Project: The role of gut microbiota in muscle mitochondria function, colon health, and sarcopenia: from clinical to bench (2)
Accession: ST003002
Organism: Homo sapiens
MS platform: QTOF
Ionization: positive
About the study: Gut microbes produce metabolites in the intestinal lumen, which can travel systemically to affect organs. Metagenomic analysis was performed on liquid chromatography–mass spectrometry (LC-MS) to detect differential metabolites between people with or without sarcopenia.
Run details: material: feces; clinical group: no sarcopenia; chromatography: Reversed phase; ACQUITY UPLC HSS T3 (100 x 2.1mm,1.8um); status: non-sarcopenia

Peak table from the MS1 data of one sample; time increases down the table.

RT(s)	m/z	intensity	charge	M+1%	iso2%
187	95.1	4.3e2	-	-	-
187	235.1	3.1e2	-	-	-
188	528.2	3.5e2	-	-	-
188	251.1	4.3e2	-	-	-
188	191.1	3.0e2	-	-	-
188	85.1	2.7e2	-	-	-
189	159.0	1.7e3	-	-	-
189	188.1	9.8e2	-	-	-
189	210.1	7.2e2	-	-	-
189	227.1	7.0e2	-	-	-
189	306.7	6.7e2	-	-	-
189	153.1	6.0e2	-	-	-
189	269.1	5.6e2	-	-	-
189	387.2	5.5e2	-	-	-
189	310.2	5.1e2	-	-	-
189	127.1	4.8e2	-	-	-
189	177.9	3.6e2	-	-	-
189	70.1	3.0e2	-	-	-
189	327.2	2.7e2	-	-	-
189	159.1	1.4e3	-	-	-
190	377.1	7.1e2	-	-	-
190	405.3	4.6e2	-	-	-
190	307.2	3.7e2	-	-	-
190	354.1	3.3e2	-	-	-
190	91.0	2.9e2	-	-	-
190	231.1	1.3e3	-	-	-
190	249.1	4.5e2	-	-	-
190	130.1	3.6e2	-	-	-
190	142.1	3.3e2	-	-	-
191	236.2	7.7e2	-	-	-
191	211.1	5.7e2	-	-	-
191	260.1	2.6e2	-	-	-
191	86.1	1.8e3	-	-	-
191	266.2	8.3e2	-	-	-
191	107.0	7.0e2	-	-	-
191	455.2	6.7e2	-	-	-
191	215.1	5.8e2	-	-	-
191	493.2	4.9e2	-	-	-
191	201.2	4.9e2	-	-	-
191	175.0	4.5e2	-	-	-
191	309.2	4.1e2	-	-	-
191	169.1	3.3e2	-	-	-
192	209.1	8.1e2	-	-	-
192	342.2	5.5e2	-	-	-
192	79.1	4.0e2	-	-	-
192	160.1	3.0e2	-	-	-
192	263.0	2.8e2	-	-	-
192	199.1	3.6e2	-	-	-
193	323.1	1.3e3	-	-	-
193	230.1	8.7e2	-	-	-
193	187.1	7.8e2	-	-	-
193	131.9	4.5e2	-	-	-
193	251.1	4.5e2	-	-	-
193	262.1	4.3e2	-	-	-
193	339.2	4.2e2	-	-	-
193	289.1	3.8e2	-	-	-
193	316.2	3.8e2	-	-	-
193	231.2	3.6e2	-	-	-
193	137.1	3.4e2	-	-	-
193	93.1	3.2e2	-	-	-
193	149.1	2.9e2	-	-	-
193	169.1	1.0e3	-	-	-
193	105.0	4.2e2	-	-	-
193	239.1	3.3e2	-	-	-
193	243.1	2.9e2	-	-	-
194	241.1	6.3e2	-	-	-
194	295.1	4.1e2	-	-	-
194	71.0	3.8e2	-	-	-
194	446.3	7.9e2	-	-	-
194	209.1	7.5e2	-	-	-
194	451.2	5.0e2	-	-	-
194	256.2	2.6e2	-	-	-
195	453.2	1.8e3	-	-	-
195	269.2	1.2e3	-	-	-
195	415.3	1.1e3	-	-	-
195	128.1	1.0e3	-	-	-
195	173.2	7.8e2	-	-	-
195	188.1	7.1e2	-	-	-
195	156.1	4.6e2	-	-	-
195	165.1	6.2e2	-	-	-
195	280.2	6.1e2	-	-	-
195	223.1	3.4e2	-	-	-
195	85.1	2.6e2	-	-	-
196	477.3	1.8e3	-	-	-
196	167.1	1.0e3	-	-	-
196	333.2	5.3e2	-	-	-
196	359.2	4.4e2	-	-	-
196	251.1	3.8e2	-	-	-
196	258.2	1.2e3	-	-	-
196	275.1	3.9e2	-	-	-
196	295.2	3.6e2	-	-	-
196	373.2	3.1e2	-	-	-
196	263.0	2.7e2	-	-	-
196	232.0	2.3e2	-	-	-
197	321.1	6.2e2	-	-	-
197	245.1	5.6e2	-	-	-
197	261.1	5.5e2	-	-	-
197	273.2	5.2e2	-	-	-
197	69.0	3.6e2	-	-	-
197	332.2	4.9e2	-	-	-
198	282.2	6.3e2	-	-	-
199	383.2	1.7e3	-	-	-
199	302.2	3.4e2	-	-	-
199	405.2	8.7e2	-	-	-
200	537.2	9.2e2	-	-	-
200	499.3	5.5e2	-	-	-
200	472.3	5.2e2	-	-	-
201	279.2	9.2e2	-	-	-
201	316.2	4.1e2	-	-	-
201	188.1	8.2e2	-	-	-
202	170.1	7.8e2	-	-	-
202	250.2	6.6e2	-	-	-
202	156.1	4.6e2	-	-	-
202	342.2	4.1e2	-	-	-
202	210.1	2.7e2	-	-	-
202	346.2	6.2e2	-	-	-
202	332.2	2.9e2	-	-	-
203	347.1	3.0e2	-	-	-
203	459.3	8.1e2	-	-	-
203	490.3	4.7e2	-	-	-
203	448.3	3.8e2	-	-	-
203	141.0	3.1e2	-	-	-
203	249.1	2.6e2	-	-	-
204	163.1	4.7e2	-	-	-
204	194.2	4.3e2	-	-	-
204	368.2	3.0e2	-	-	-
204	281.1	6.7e2	-	-	-
204	283.1	2.8e2	-	-	-
205	321.1	1.1e3	-	-	-
205	213.1	4.3e2	-	-	-
206	183.1	1.3e3	-	-	-
206	276.2	5.3e2	-	-	-
206	232.0	4.4e2	-	-	-
206	115.1	3.9e2	-	-	-
206	251.2	3.1e2	-	-	-
206	205.2	4.0e2	-	-	-
206	130.1	3.0e2	-	-	-
206	263.0	2.7e2	-	-	-
207	223.1	6.6e2	-	-	-
207	604.4	6.0e2	-	-	-
207	609.3	4.2e2	-	-	-
207	232.1	1.6e3	-	-	-
207	254.1	1.3e3	-	-	-
207	291.2	3.2e2	-	-	-
207	333.1	3.1e2	-	-	-
208	581.3	1.4e3	-	-	-
208	237.2	7.5e2	-	-	-
208	175.0	4.9e2	-	-	-
208	208.2	4.4e2	-	-	-
208	330.2	4.0e2	-	-	-
208	177.9	2.9e2	-	-	-
208	516.3	9.4e2	-	-	-
208	543.3	4.8e2	-	-	-
208	211.1	4.7e2	-	-	-
208	241.1	3.9e2	-	-	-
209	209.1	8.0e2	-	-	-
209	109.1	6.3e2	-	-	-
209	521.3	6.1e2	-	-	-
209	113.1	4.6e2	-	-	-
210	245.2	6.8e2	-	-	-
210	237.2	5.8e2	-	-	-
210	261.2	7.1e2	-	-	-
210	181.1	4.9e2	-	-	-
210	253.1	4.0e2	-	-	-
210	202.1	3.7e2	-	-	-
210	262.2	3.5e2	-	-	-
210	100.1	3.1e2	-	-	-
211	503.3	5.7e2	-	-	-
211	283.1	4.3e2	-	-	-
211	130.1	2.5e2	-	-	-
211	288.1	2.3e2	-	-	-
211	191.1	1.0e3	-	-	-
211	210.1	5.5e2	-	-	-
211	283.1	5.2e2	-	-	-
211	278.2	3.7e2	-	-	-
211	265.1	3.0e2	-	-	-
212	209.1	1.6e3	1	24	-
212	121.1	1.5e3	-	-	-
212	128.0	1.2e3	-	-	-
212	181.1	1.1e3	-	-	-
212	106.5	8.4e2	-	-	-
212	163.1	6.8e2	-	-	-
212	271.1	5.5e2	-	-	-
212	132.0	5.1e2	-	-	-
212	344.2	5.0e2	-	-	-
212	534.3	4.9e2	-	-	-
212	305.0	4.3e2	-	-	-
212	285.1	2.7e2	-	-	-
212	85.1	2.7e2	-	-	-
212	227.1	1.5e3	-	-	-
212	225.1	9.1e2	-	-	-
212	81.1	4.8e2	-	-	-
212	283.1	4.5e2	-	-	-
212	151.1	3.2e2	-	-	-
213	582.3	1.0e3	1	34	-
213	387.1	6.9e2	-	-	-
213	239.1	5.1e2	-	-	-
213	295.1	3.6e2	-	-	-
213	288.1	3.4e2	-	-	-
213	77.0	3.1e2	-	-	-
213	253.1	1.1e3	-	-	-
213	450.2	1.0e3	1	29	-
213	211.1	1.0e3	-	-	-
213	147.1	7.8e2	-	-	-
213	133.1	6.2e2	-	-	-
213	230.1	5.5e2	-	-	-
213	91.1	5.4e2	-	-	-
213	107.1	4.2e2	-	-	-
213	93.1	4.1e2	-	-	-
213	153.1	4.1e2	-	-	-
213	263.1	3.3e2	-	-	-
213	321.1	2.7e2	-	-	-
214	135.1	1.4e3	-	-	-
214	195.1	9.4e2	-	-	-
214	648.4	7.1e2	-	-	-
214	79.1	6.8e2	-	-	-
214	107.1	5.9e2	-	-	-
214	323.2	4.9e2	-	-	-
214	439.2	4.5e2	-	-	-
214	208.1	4.0e2	-	-	-
214	653.3	3.9e2	-	-	-
214	229.1	3.0e2	-	-	-
214	130.2	2.6e2	-	-	-
214	97.1	2.5e2	-	-	-
215	625.3	1.4e3	1	31	-
215	95.1	4.4e2	-	-	-
215	306.2	3.4e2	-	-	-
215	71.0	2.7e2	-	-	-
215	293.2	1.2e3	-	-	-
215	223.1	5.8e2	-	-	-
215	315.2	5.5e2	-	-	-
216	560.3	1.2e3	-	-	-
216	565.3	6.0e2	-	-	-
216	313.2	3.7e2	-	-	-
216	337.1	3.1e2	-	-	-
217	475.3	1.8e3	-	-	-
217	372.0	5.5e2	-	-	-
217	129.0	4.4e2	-	-	-
217	309.0	1.1e3	-	-	-
217	175.1	8.4e2	-	-	-
217	225.1	7.4e2	-	-	-
217	362.0	7.4e2	-	-	-
217	243.1	6.9e2	-	-	-
217	350.0	6.3e2	-	-	-
217	197.0	5.3e2	-	-	-
217	266.1	4.5e2	-	-	-
217	204.1	4.5e2	-	-	-
218	69.0	1.5e3	-	-	-
218	328.1	1.3e3	-	-	-
218	115.0	7.8e2	-	-	-
218	385.0	4.3e2	-	-	-
218	633.1	4.3e2	-	-	-
218	345.1	3.2e2	-	-	-
219	445.0	7.2e2	-	-	-
219	232.1	5.4e2	-	-	-
219	314.1	7.8e2	-	-	-
219	692.4	7.0e2	-	-	-
219	360.2	5.2e2	-	-	-
219	178.0	2.6e2	-	-	-
220	281.1	8.5e2	-	-	-
220	272.1	7.5e2	-	-	-
220	373.2	6.1e2	-	-	-
220	277.1	6.1e2	-	-	-
220	395.2	5.9e2	-	-	-
220	325.2	5.3e2	-	-	-
220	241.1	5.2e2	-	-	-
220	182.1	5.1e2	-	-	-
220	459.2	4.4e2	-	-	-
220	468.2	4.2e2	-	-	-
220	283.1	3.9e2	-	-	-
220	188.1	1.1e3	-	-	-
220	156.1	8.9e2	-	-	-
220	207.1	6.7e2	-	-	-
220	138.1	6.1e2	-	-	-
220	345.1	4.7e2	-	-	-
220	265.1	3.8e2	-	-	-
220	496.3	2.8e2	-	-	-
221	669.3	1.6e3	1	28	-
221	159.1	5.3e2	-	-	-
221	842.5	5.0e2	-	-	-
221	323.2	4.4e2	-	-	-
222	251.2	1.8e3	1	17	-
222	281.1	7.6e2	-	-	-
222	251.1	7.3e2	-	-	-
222	335.2	6.9e2	-	-	-
222	471.2	4.1e2	-	-	-
222	133.1	3.7e2	-	-	-
222	263.0	3.7e2	-	-	-
222	225.1	1.3e3	-	-	-
222	179.1	9.1e2	-	-	-
222	193.1	5.8e2	-	-	-
222	151.1	4.4e2	-	-	-
222	91.1	3.5e2	-	-	-
222	297.1	3.2e2	-	-	-
223	186.1	1.4e3	-	-	-
223	343.2	5.5e2	-	-	-
223	165.1	5.5e2	-	-	-
223	609.3	4.7e2	-	-	-
223	510.3	3.8e2	-	-	-
223	126.1	3.6e2	-	-	-
223	309.1	3.4e2	-	-	-
223	604.4	1.0e3	-	-	-
223	141.1	3.3e2	-	-	-
224	257.0	1.2e3	-	-	-
224	81.1	5.3e2	-	-	-
224	119.1	3.0e2	-	-	-
224	629.3	1.6e3	-	-	-
224	270.2	6.6e2	-	-	-
224	301.1	6.4e2	-	-	-
224	113.1	4.1e2	-	-	-
224	476.8	4.0e2	-	-	-
224	85.1	3.6e2	-	-	-
224	267.2	3.4e2	-	-	-
225	886.5	8.4e2	-	-	-
225	736.4	6.9e2	-	-	-
225	95.0	4.5e2	-	-	-
225	141.0	4.1e2	-	-	-
225	155.1	4.0e2	-	-	-
225	151.1	3.1e2	-	-	-
225	71.0	2.9e2	-	-	-
225	365.1	7.3e2	-	-	-
225	331.1	7.0e2	-	-	-
225	105.0	4.4e2	-	-	-
225	253.1	4.0e2	-	-	-
225	127.1	3.7e2	-	-	-
225	452.8	3.0e2	-	-	-
226	223.1	8.4e2	-	-	-
226	454.8	7.0e2	-	-	-
226	293.1	5.7e2	-	-	-
226	241.1	5.4e2	-	-	-
226	891.5	4.9e2	-	-	-
226	443.8	4.3e2	-	-	-
226	455.3	3.9e2	-	-	-
226	130.1	3.1e2	-	-	-
226	339.1	3.1e2	-	-	-
226	107.1	2.8e2	-	-	-
226	452.3	8.2e2	-	-	-
226	333.1	5.2e2	-	-	-
226	225.1	4.9e2	-	-	-
226	457.2	3.1e2	-	-	-
227	311.1	5.1e2	-	-	-
227	290.1	5.1e2	-	-	-
227	349.2	4.3e2	-	-	-
227	263.1	3.6e2	-	-	-
227	383.2	2.3e2	-	-	-
227	292.2	1.5e3	-	-	-
227	713.3	1.3e3	-	-	-
227	310.1	9.1e2	-	-	-
227	357.7	8.1e2	-	-	-
227	194.1	4.8e2	-	-	-
228	239.1	8.5e2	-	-	-
228	226.1	6.7e2	-	-	-
228	355.2	5.9e2	-	-	-
228	266.1	4.8e2	-	-	-
228	554.3	4.4e2	-	-	-
228	338.2	3.3e2	-	-	-
228	163.1	2.8e2	-	-	-
228	249.1	1.5e3	-	-	-
228	209.1	8.8e2	-	-	-
228	441.2	8.1e2	-	-	-
228	191.1	4.1e2	-	-	-
228	173.0	2.8e2	-	-	-
229	167.1	1.3e3	-	-	-
229	479.2	5.3e2	-	-	-
229	288.2	5.1e2	-	-	-
229	149.1	4.4e2	-	-	-
229	123.1	3.8e2	-	-	-
229	476.8	1.7e3	-	-	-
229	648.4	7.9e2	-	-	-
229	465.8	4.6e2	-	-	-
229	337.2	4.6e2	-	-	-
229	109.1	4.0e2	-	-	-
229	337.7	3.7e2	-	-	-
230	474.3	1.7e3	-	-	-
230	930.5	1.3e3	1	40	-
230	673.3	1.1e3	-	-	-
230	935.5	6.8e2	-	-	-
230	340.2	5.8e2	-	-	-
230	287.1	5.5e2	-	-	-
230	329.2	4.5e2	-	-	-
230	255.1	3.6e2	-	-	-
230	412.2	3.6e2	-	-	-
230	253.1	3.6e2	-	-	-
230	227.2	3.2e2	-	-	-
230	323.2	3.1e2	-	-	-
230	474.8	7.6e2	-	-	-
230	477.3	7.6e2	-	-	-
230	237.1	6.1e2	-	-	-
230	241.1	5.7e2	-	-	-
230	414.2	5.5e2	-	-	-
230	109.1	4.6e2	-	-	-
230	199.1	3.6e2	-	-	-
230	94.0	3.6e2	-	-	-
230	91.1	3.5e2	-	-	-
230	468.3	3.5e2	-	-	-
230	237.1	3.0e2	-	-	-
230	85.1	2.6e2	-	-	-
231	107.1	3.3e2	-	-	-
231	93.1	3.0e2	-	-	-
231	385.2	5.8e2	-	-	-
